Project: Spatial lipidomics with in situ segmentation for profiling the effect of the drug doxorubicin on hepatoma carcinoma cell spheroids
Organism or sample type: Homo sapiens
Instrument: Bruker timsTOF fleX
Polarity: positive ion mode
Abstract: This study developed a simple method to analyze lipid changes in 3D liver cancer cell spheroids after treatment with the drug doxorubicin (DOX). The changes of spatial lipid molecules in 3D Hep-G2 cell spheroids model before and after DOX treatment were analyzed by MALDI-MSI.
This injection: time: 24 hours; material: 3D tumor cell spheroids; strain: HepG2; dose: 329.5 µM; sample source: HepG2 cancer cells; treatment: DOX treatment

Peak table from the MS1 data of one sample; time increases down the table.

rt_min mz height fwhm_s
8.80 273.036 1.4e4 0
8.82 395.111 7.7e3 2
8.82 261.084 4.3e3 2
8.84 527.152 5.8e3 1
8.84 501.115 4.4e3 0
8.85 365.125 4.6e3 1
8.86 760.575 1.8e4 1
8.86 732.544 1.6e4 1
8.86 786.591 1.3e4 1
8.86 758.560 1.1e4 1
8.86 808.573 7.0e3 1
8.86 361.967 4.3e3 1
8.86 706.529 4.1e3 1
8.88 706.529 4.9e3 1
8.88 273.036 8.2e3 1
8.89 457.014 6.9e3 0
8.89 760.575 1.8e4 1
8.89 732.545 1.4e4 1
8.89 782.557 1.4e4 1
8.89 786.591 9.4e3 1
8.89 758.560 8.2e3 1
8.89 754.526 8.0e3 1
8.89 808.573 7.1e3 1
8.89 780.541 4.8e3 1
8.90 782.557 1.4e4 1
8.90 754.526 7.5e3 2
8.90 760.575 1.6e4 2
8.90 273.036 8.9e3 1
8.90 761.579 7.4e3 2
8.90 808.573 7.0e3 1
8.90 783.561 6.4e3 1
8.92 706.529 4.1e3 2
8.92 273.035 1.2e4 0
8.92 496.715 1.9e4 0
8.92 382.820 1.7e4 0
8.92 457.013 9.4e3 0
8.92 381.813 8.7e3 0
8.92 495.708 5.5e3 0
8.92 246.806 4.6e3 0
8.93 780.541 4.5e3 2
8.93 732.544 1.1e4 0
8.94 786.591 1.1e4 1
8.95 760.575 1.4e4 1
8.95 758.560 8.2e3 2
8.95 706.529 4.0e3 1
8.95 361.967 5.2e3 1
8.97 395.111 8.4e3 1
8.97 283.066 4.5e3 0
8.97 261.084 4.1e3 1
8.97 527.152 3.9e3 2
9.01 786.591 1.2e4 1
9.01 808.573 7.1e3 1
9.01 760.575 1.8e4 1
9.01 732.544 1.5e4 1
9.01 758.560 9.8e3 1
9.01 273.036 9.4e3 0
9.02 706.528 3.8e3 2
9.03 273.036 8.1e3 1
9.03 395.111 4.8e3 1
9.05 273.036 9.8e3 0
9.05 810.587 4.1e3 1
9.05 759.563 4.1e3 1
9.06 760.575 1.8e4 1
9.06 732.544 1.5e4 1
9.06 782.557 1.3e4 1
9.06 754.526 8.7e3 1
9.06 758.560 8.3e3 1
9.06 786.591 8.2e3 1
9.06 706.529 5.8e3 1
9.06 780.542 4.9e3 1
9.06 273.036 1.1e4 1
9.07 381.813 1.2e4 0
9.07 246.806 1.2e4 0
9.07 495.708 1.1e4 0
9.07 360.701 9.3e3 1
9.07 364.811 6.6e3 0
9.07 457.014 5.9e3 0
9.07 395.111 5.6e3 1
9.09 786.591 9.9e3 2
9.09 433.233 3.8e3 1
9.10 361.967 5.6e3 1
9.11 527.152 4.3e3 2
9.11 261.084 3.9e3 1
9.11 395.111 7.5e3 1
9.13 273.035 1.5e4 1
9.15 273.036 1.1e4 1
9.16 760.575 1.5e4 1
9.16 732.545 1.3e4 1
9.16 786.591 9.2e3 1
9.16 758.560 8.0e3 1
9.16 754.526 7.4e3 1
9.16 808.573 6.5e3 1
9.16 780.542 4.9e3 1
9.18 395.111 4.3e3 0
9.19 782.558 1.4e4 1
9.19 760.575 2.0e4 0
9.19 732.544 1.4e4 0
9.19 786.591 8.7e3 0
9.19 273.036 8.5e3 0
9.19 758.560 8.0e3 0
9.19 706.530 4.6e3 0
9.21 706.529 4.3e3 1
9.21 273.036 9.2e3 1
9.22 395.111 4.6e3 1
9.22 732.544 1.0e4 1
9.22 758.560 9.2e3 1
9.22 808.572 6.8e3 1
9.22 780.541 4.6e3 1
9.22 786.591 1.2e4 1
9.23 808.573 6.0e3 1
9.24 760.575 1.3e4 1
9.24 786.591 9.4e3 1
9.24 732.544 9.1e3 1
9.24 758.560 6.6e3 1
9.24 433.233 3.9e3 1
9.25 361.967 7.3e3 1
9.25 457.014 3.9e3 0
9.26 395.111 8.5e3 1
9.26 203.049 4.5e3 0
9.27 527.152 5.1e3 1
9.28 273.036 1.1e4 1
9.28 732.545 7.2e3 1
9.30 758.560 8.5e3 1
9.30 457.013 5.5e3 0
9.30 787.594 4.7e3 1
9.31 732.544 1.5e4 1
9.31 273.036 1.5e4 1
9.31 361.967 4.1e3 1
9.34 780.542 5.0e3 2
9.34 782.558 1.6e4 2
9.34 273.036 1.2e4 0
9.34 732.545 1.7e4 1
9.34 758.560 1.1e4 1
9.34 786.591 1.1e4 1
9.34 808.573 7.5e3 2
9.34 706.529 5.6e3 1
9.34 810.588 4.2e3 1
9.34 361.968 4.1e3 0
9.35 273.036 8.5e3 1
9.35 754.526 9.3e3 2
9.36 273.036 9.2e3 1
9.36 395.111 5.2e3 1
9.38 786.591 1.2e4 1
9.38 758.560 9.2e3 1
9.39 433.234 3.9e3 1
9.39 361.967 7.3e3 1
9.39 357.973 3.9e3 1
9.39 245.041 3.7e3 0
9.40 261.084 3.9e3 2
9.40 527.152 5.4e3 3
9.40 283.066 4.6e3 1
9.40 203.050 4.2e3 2
9.43 273.036 1.3e4 1
9.44 395.111 8.1e3 1
9.44 367.106 6.3e3 3
9.44 365.125 5.5e3 0
9.45 273.035 1.6e4 0
9.45 760.575 1.4e4 1
9.45 732.545 1.2e4 1
9.45 786.591 8.2e3 1
9.45 758.560 7.9e3 1
9.45 780.542 4.8e3 1
9.46 706.529 4.1e3 1
9.47 782.557 1.2e4 1
9.47 754.526 8.8e3 1
9.47 808.573 6.7e3 1
9.47 273.035 6.2e3 1
9.47 780.542 5.1e3 1
9.48 273.036 1.7e4 1
9.48 361.967 3.9e3 1
9.48 496.715 1.5e4 0
9.48 382.821 1.4e4 0
9.48 381.813 8.2e3 0
9.48 495.708 5.4e3 0
9.49 782.558 1.2e4 2
9.49 732.545 1.2e4 2
9.49 758.560 7.5e3 2
9.50 395.111 5.0e3 0
9.51 706.529 4.8e3 1
9.51 395.111 5.0e3 1
9.51 273.036 1.3e4 1
9.51 457.014 4.4e3 0
9.51 732.544 1.4e4 1
9.51 754.526 7.2e3 1
9.52 808.573 7.8e3 1
9.52 780.542 5.5e3 1
9.53 760.575 1.6e4 1
9.53 786.591 1.2e4 1
9.53 758.560 9.2e3 1
9.53 273.036 1.9e4 0
9.54 273.036 2.2e4 0
9.54 361.967 6.3e3 1
9.55 395.111 8.3e3 1
9.55 527.152 5.0e3 2
9.55 261.084 4.7e3 1
9.59 184.070 1.5e4 0
9.60 395.111 3.9e3 0
9.60 273.036 1.0e4 0
9.62 732.545 2.0e4 1
9.62 758.560 1.3e4 1
